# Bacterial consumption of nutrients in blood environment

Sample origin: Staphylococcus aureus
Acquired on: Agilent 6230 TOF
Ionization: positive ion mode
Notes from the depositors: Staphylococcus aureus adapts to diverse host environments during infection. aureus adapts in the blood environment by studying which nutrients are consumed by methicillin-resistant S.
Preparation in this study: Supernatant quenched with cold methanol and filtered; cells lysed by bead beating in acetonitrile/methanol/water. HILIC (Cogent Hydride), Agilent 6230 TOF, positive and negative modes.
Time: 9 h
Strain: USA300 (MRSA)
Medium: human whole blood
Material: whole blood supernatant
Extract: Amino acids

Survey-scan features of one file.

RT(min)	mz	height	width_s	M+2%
1.61	713.091	1.2e4	19	-
1.61	458.072	9.3e3	8	-
1.61	241.105	8.6e3	7	-
1.63	823.221	3.5e4	21	94
1.63	227.176	3.4e4	7	-
1.63	198.131	2.9e4	9	-
1.63	71.050	2.4e4	37	-
1.63	228.191	2.0e4	5	-
1.63	458.377	1.6e4	9	-
1.63	485.264	1.4e4	8	-
1.63	475.103	1.2e4	14	-
1.63	536.310	1.1e4	9	-
1.63	260.156	1.0e4	11	-
1.65	767.157	3.4e4	19	88
1.65	93.091	3.0e4	38	-
1.65	231.104	2.5e4	11	-
1.65	173.064	2.3e4	4	-
1.65	487.361	2.3e4	7	-
1.65	385.157	9.8e3	11	-
1.65	590.465	8.5e3	20	-
1.65	138.090	8.5e3	12	-
1.65	512.140	7.6e3	6	-
1.65	880.285	7.5e3	10	-
1.66	236.120	3.0e4	4	-
1.66	274.276	2.7e4	8	-
1.66	546.292	1.0e4	23	-
1.66	92.071	9.9e3	14	-
1.66	771.152	9.5e3	20	-
1.66	379.055	8.0e3	4	-
1.66	413.323	7.4e3	17	-
1.66	388.259	7.2e3	7	-
1.68	245.086	3.4e4	6	-
1.68	532.397	1.7e4	30	-
1.68	317.142	1.7e4	7	-
1.68	517.241	1.3e4	16	-
1.68	503.170	1.2e4	4	-
1.68	660.314	8.6e3	10	-
1.68	422.229	7.4e3	6	-
1.68	430.327	6.9e3	7	-
1.70	112.999	1.6e4	9	-
1.70	176.087	1.5e4	6	-
1.70	305.163	1.4e4	15	-
1.70	357.077	1.3e4	6	-
1.70	440.246	1.2e4	7	-
1.70	293.119	1.1e4	7	-
1.70	137.109	1.1e4	4	-
1.70	385.349	1.0e4	22	-
1.70	279.215	9.8e3	15	-
1.70	472.201	9.4e3	10	-
1.70	343.058	9.1e3	8	-
1.70	475.168	8.7e3	7	-
1.70	344.222	8.6e3	11	-
1.70	426.213	8.4e3	8	-
1.70	459.320	8.1e3	20	-
1.70	388.149	7.2e3	6	-
1.70	540.440	7.1e3	31	-
1.70	493.178	6.7e3	8	-
1.70	414.045	6.5e3	23	-
1.71	412.048	2.4e4	32	-
1.71	210.066	2.3e4	8	-
1.71	297.062	2.2e4	9	-
1.71	448.253	1.7e4	25	-
1.71	485.254	1.7e4	12	-
1.71	365.169	1.6e4	27	-
1.71	219.105	1.5e4	11	-
1.71	399.248	1.4e4	31	-
1.71	206.140	1.3e4	10	-
1.71	462.215	1.2e4	14	-
1.71	155.012	1.2e4	5	-
1.71	340.199	1.2e4	17	-
1.71	439.256	1.2e4	13	-
1.71	299.070	1.0e4	14	-
1.71	394.251	1.0e4	5	-
1.71	319.244	9.3e3	12	-
1.71	478.203	9.2e3	26	-
1.71	580.315	9.2e3	32	-
1.71	445.182	9.1e3	6	-
1.71	344.214	9.1e3	7	-
1.71	381.213	8.6e3	6	-
1.71	486.245	8.4e3	5	-
1.71	293.177	7.9e3	8	-
1.71	295.214	7.8e3	10	-
1.71	239.148	7.7e3	19	-
1.71	783.497	7.5e3	132	-
1.71	635.245	7.5e3	7	-
1.71	524.384	7.4e3	9	-
1.71	209.144	7.3e3	11	-
1.73	175.072	2.4e4	4	-
1.73	354.126	2.4e4	9	-
1.73	267.016	2.1e4	4	-
1.73	337.069	2.1e4	5	-
1.73	330.172	1.6e4	14	-
1.73	322.183	1.4e4	34	-
1.73	352.121	1.4e4	7	-
1.73	556.280	1.1e4	24	-
1.73	470.109	9.1e3	25	-
1.73	353.988	9.0e3	26	-
1.73	413.206	8.9e3	7	-
1.73	310.205	8.6e3	15	-
1.73	604.221	8.2e3	4	-
1.73	468.390	7.5e3	21	-
1.73	578.389	7.3e3	9	-
1.75	427.186	2.4e4	10	-
1.75	453.208	1.5e4	19	-
1.75	526.432	1.5e4	23	-
1.75	795.422	1.2e4	22	-
1.75	1087.007	1.0e4	6	-
1.75	401.178	9.1e3	9	-
1.75	275.121	8.0e3	7	-
1.75	512.417	7.5e3	21	-
1.75	556.436	6.6e3	23	-
1.76	242.146	3.0e4	10	-
1.76	614.140	1.5e4	7	-
1.76	446.204	1.5e4	17	-
1.76	379.192	1.2e4	22	-
1.76	570.455	1.2e4	29	-
1.76	363.312	8.9e3	7	-
1.80	776.345	2.6e4	14	-
1.80	354.217	2.2e4	6	-
1.80	585.271	1.9e4	215	-
1.80	568.292	1.7e4	7	-
1.80	565.564	1.4e4	6	-
1.80	520.430	1.2e4	14	-
1.80	539.336	9.6e3	11	-
1.80	380.330	8.8e3	4	-
1.80	540.324	8.6e3	15	-
1.80	586.267	8.3e3	19	-
1.80	483.270	7.3e3	12	-
1.80	434.244	7.2e3	18	-
1.80	454.212	6.9e3	6	-
1.81	568.302	1.8e4	19	-
1.81	79.047	1.0e4	15	-
1.81	798.334	8.0e3	16	-
1.83	394.345	2.6e4	6	-
1.83	516.242	1.8e4	14	-
1.83	199.097	1.3e4	6	-
1.83	555.183	1.0e4	6	-
1.83	462.206	9.5e3	6	-
1.83	541.234	8.5e3	8	-
1.83	411.046	8.1e3	6	-
1.85	397.209	2.0e4	6	-
1.86	614.130	2.1e4	30	-
1.86	487.355	1.5e4	10	-
1.86	425.172	1.4e4	9	-
1.86	849.288	1.3e4	10	-
1.86	284.164	1.3e4	12	-
1.86	871.265	1.2e4	10	-
1.86	187.069	9.4e3	8	-
1.86	811.131	6.8e3	8	-
1.88	592.117	2.1e4	8	-
1.88	86.057	2.0e4	8	-
1.88	235.998	1.1e4	9	-
1.88	380.337	8.8e3	5	-
1.90	377.327	2.4e4	19	-
1.90	220.025	2.1e4	12	-
1.90	674.231	1.9e4	12	-
1.90	553.183	1.7e4	11	-
1.90	104.067	1.5e4	12	-
1.90	78.084	1.4e4	12	-
1.90	261.053	1.3e4	12	-
1.90	485.260	1.3e4	15	-
1.90	430.243	1.1e4	16	-
1.90	310.202	9.6e3	12	-
1.90	218.109	9.2e3	5	-
1.90	293.172	8.1e3	11	-
1.90	395.358	7.0e3	26	-
1.90	407.339	7.0e3	17	-
1.90	470.366	6.8e3	15	-
1.90	279.160	6.5e3	6	-
1.91	356.145	3.7e4	15	-
1.91	417.051	3.6e4	9	18
1.91	140.009	3.6e4	9	-
1.91	269.097	3.6e4	9	-
1.91	57.017	3.3e4	12	-
1.91	129.100	3.2e4	4	-
1.91	89.061	2.9e4	6	-
1.91	349.140	2.6e4	12	-
1.91	147.102	2.4e4	4	-
1.91	256.085	2.3e4	12	-
1.91	148.099	1.9e4	5	-
1.91	203.071	1.8e4	5	-
1.91	171.041	1.7e4	9	-
1.91	181.037	1.7e4	7	-
1.91	186.053	1.6e4	4	-
1.91	124.083	1.5e4	12	-
1.91	199.050	1.5e4	4	-
1.91	305.166	1.3e4	7	-
1.91	421.354	1.3e4	19	-
1.91	172.184	1.2e4	7	-
1.91	239.074	1.2e4	11	-
1.91	169.096	1.2e4	4	-
1.91	73.064	1.1e4	6	-
1.91	429.321	1.1e4	9	-
1.91	112.997	1.1e4	4	-
1.91	371.200	9.6e3	6	-
1.91	83.057	9.2e3	6	-
1.91	854.310	8.3e3	26	-
1.91	447.349	8.2e3	23	-
1.91	385.154	7.9e3	16	-
1.91	106.044	7.1e3	6	-
1.91	740.524	6.7e3	9	-
1.91	260.166	6.6e3	6	-
1.91	270.105	6.6e3	9	-
1.91	474.110	6.5e3	8	-
1.93	657.273	2.5e4	27	-
1.93	408.178	2.4e4	19	-
1.93	145.022	2.3e4	4	-
1.93	489.210	2.1e4	22	-
1.93	116.066	1.9e4	4	-
1.93	194.117	1.7e4	4	-
1.93	180.098	1.7e4	12	-
1.93	218.150	1.7e4	9	-
1.93	228.195	1.6e4	7	-
1.93	460.332	1.4e4	9	-
1.93	271.099	1.3e4	7	-
1.93	457.221	1.2e4	6	-
1.93	199.177	1.2e4	5	-
1.93	909.416	1.1e4	11	-
1.93	80.971	1.1e4	5	-
1.93	424.139	1.0e4	15	-
1.93	360.979	8.3e3	4	-
1.93	457.350	8.3e3	7	-
1.93	201.159	8.1e3	4	-
1.93	414.118	7.6e3	9	-
1.93	465.377	7.0e3	6	-
1.93	575.411	6.9e3	13	-
1.93	724.504	6.8e3	15	-
1.93	279.213	6.6e3	4	-
1.95	477.198	2.8e4	22	-
1.95	352.115	2.2e4	9	-
1.95	325.082	1.4e4	7	-
1.95	435.206	9.7e3	18	-
1.95	318.002	8.3e3	12	-
1.95	931.401	7.8e3	6	-
1.95	392.287	7.5e3	21	-
1.95	517.249	7.5e3	16	-
1.95	466.345	7.3e3	9	-
1.95	454.124	7.3e3	8	-
1.95	493.173	7.1e3	13	-
1.96	519.336	3.5e4	17	16
1.96	242.150	2.7e4	7	-
1.96	487.360	1.5e4	7	-
1.96	123.088	1.4e4	7	-
1.96	723.488	1.1e4	20	-
1.96	108.081	8.6e3	7	-
1.96	679.253	7.6e3	15	-
1.96	615.139	6.7e3	32	-
1.98	670.200	1.5e4	35	-
1.98	561.219	1.0e4	6	-
1.98	260.154	6.7e3	7	-
2.00	57.010	3.2e4	5	-
2.00	354.215	1.9e4	5	-
2.00	427.198	1.8e4	8	-
2.00	516.237	1.7e4	5	-
2.00	616.132	1.4e4	36	-
2.00	399.237	1.3e4	5	-
2.00	228.185	1.3e4	5	-
2.00	460.322	1.2e4	7	-
2.00	398.365	1.2e4	5	-
2.00	430.237	1.2e4	5	-
2.00	214.109	1.0e4	5	-
2.00	79.039	1.0e4	5	-
2.00	310.193	9.6e3	5	-
2.00	357.163	9.2e3	16	-
2.00	363.301	8.6e3	5	-
2.00	664.453	7.6e3	12	-
2.00	378.319	7.3e3	5	-
2.01	672.197	1.1e4	23	-
2.01	518.254	9.0e3	9	-
2.03	153.055	2.4e4	5	-
2.03	77.068	2.4e4	5	-
2.03	489.203	2.2e4	5	-
2.03	394.344	2.1e4	5	-
2.03	399.113	2.1e4	5	-
2.03	391.281	2.0e4	6	-
2.03	339.336	1.8e4	5	-
2.03	448.245	1.6e4	5	-
2.03	435.194	1.1e4	5	-
2.03	146.968	9.6e3	5	-
2.03	441.125	9.1e3	5	-
2.03	161.102	8.5e3	5	-
2.03	295.203	7.8e3	5	-
2.03	524.370	7.6e3	5	-
2.03	462.205	6.6e3	5	-
2.05	282.269	2.9e4	5	-
2.05	174.044	2.5e4	5	-
2.05	438.370	1.5e4	5	-
2.05	487.352	1.5e4	5	-
2.05	526.422	1.2e4	5	-
2.05	261.042	1.2e4	5	-
2.05	322.173	1.2e4	5	-
2.05	206.128	8.9e3	5	-
2.05	478.279	8.1e3	5	-
2.05	470.098	6.9e3	5	-
2.06	594.243	1.6e4	9	-
2.06	591.251	8.8e3	9	-
2.08	533.249	1.7e4	7	-
2.10	104.070	1.6e4	14	-
2.10	108.083	7.0e3	26	-
2.11	356.068	2.8e4	6	-
2.11	295.069	2.8e4	7	-
2.11	266.199	2.6e4	5	-
2.11	210.136	1.9e4	5	-
2.11	492.190	1.1e4	8	-
2.11	466.330	7.2e3	6	-
2.11	378.049	7.1e3	4	-
2.13	196.093	2.6e4	7	-
2.13	553.102	1.0e4	8	-
2.13	212.148	9.0e3	4	-
2.13	474.372	8.6e3	11	-
2.13	405.136	6.8e3	9	-
2.13	311.043	6.6e3	6	-
2.16	236.118	2.3e4	4	-
2.16	271.098	1.7e4	6	-
2.16	201.159	7.5e3	9	-
2.16	263.185	7.0e3	11	-
2.18	200.063	3.2e4	5	-
2.18	455.150	1.8e4	9	-
2.18	592.117	1.6e4	12	-
2.18	257.110	1.1e4	6	-
2.20	296.025	3.5e4	11	-
2.20	394.152	2.1e4	20	-
2.20	236.007	1.2e4	10	-
2.20	239.076	1.1e4	12	-
2.20	282.151	8.1e3	5	-
2.20	173.121	6.8e3	7	-
2.21	539.212	3.5e4	12	-
2.21	256.088	2.3e4	11	-
2.21	220.027	2.3e4	14	-
2.21	187.042	1.4e4	12	-
2.21	161.134	1.4e4	89	-
2.21	365.171	1.4e4	12	-
2.21	261.055	1.3e4	14	-
2.21	458.377	1.2e4	12	-
2.21	352.119	1.2e4	9	-
2.21	408.182	1.1e4	11	-
2.21	360.981	1.1e4	179	-
2.21	174.132	9.5e3	7	-
2.21	55.051	9.1e3	91	-
2.21	558.376	8.8e3	5	-
2.21	295.215	8.2e3	11	-
2.21	353.990	8.0e3	68	-
2.21	470.109	7.9e3	16	-
2.21	205.092	7.1e3	18	-
2.21	280.141	7.1e3	15	-
2.21	260.167	6.9e3	10	-
2.21	187.226	6.9e3	47	-
2.21	270.107	6.8e3	11	-
2.23	297.063	3.4e4	10	20
2.23	172.125	3.3e4	90	-
2.23	145.024	3.1e4	12	-
2.23	181.040	2.7e4	10	-
2.23	112.999	2.7e4	31	-
2.23	203.070	2.6e4	13	-
2.23	186.058	2.5e4	16	-
2.23	173.058	2.0e4	10	-
2.23	218.158	1.7e4	6	-
2.23	80.973	1.5e4	13	-
2.23	244.094	1.1e4	12	-
2.23	693.316	9.1e3	10	-
2.23	169.099	9.1e3	10	-
2.23	259.116	6.7e3	5	-
2.25	468.112	2.8e4	104	-
2.25	153.103	2.4e4	7	-
2.25	393.222	1.6e4	9	-
2.25	427.222	1.6e4	11	-
2.25	322.191	1.3e4	181	-
2.25	348.148	1.3e4	7	-
2.25	213.127	1.1e4	6	-
2.25	145.098	1.0e4	10	-
2.25	206.140	9.8e3	12	-
2.25	181.107	8.1e3	10	-
2.25	235.146	7.7e3	6	-
2.25	355.280	6.7e3	11	-
2.26	185.095	2.2e4	12	-
2.26	599.404	1.9e4	14	-
2.26	314.308	1.1e4	11	-
2.26	794.323	9.8e3	188	-
2.26	518.262	9.3e3	10	-
2.28	419.195	9.8e3	9	-
2.28	400.323	8.1e3	16	-
2.30	533.252	2.9e4	7	-
2.30	356.070	2.0e4	6	-
2.31	235.025	3.1e4	20	-
2.31	236.120	1.6e4	4	-
2.31	534.266	1.1e4	6	-
2.31	296.133	7.6e3	13	-
2.31	595.347	7.4e3	9	-
2.33	482.280	2.5e4	10	-
2.33	311.045	1.2e4	9	-
2.33	522.369	9.9e3	9	-
2.33	372.260	9.1e3	10	-
2.33	349.163	8.7e3	4	-
2.33	651.450	7.8e3	21	-
2.33	572.280	7.1e3	10	-
2.33	219.102	7.1e3	16	-
2.33	593.267	6.7e3	6	-
2.34	175.004	1.8e4	13	-
2.34	520.385	1.7e4	8	-
2.34	380.136	1.2e4	8	-
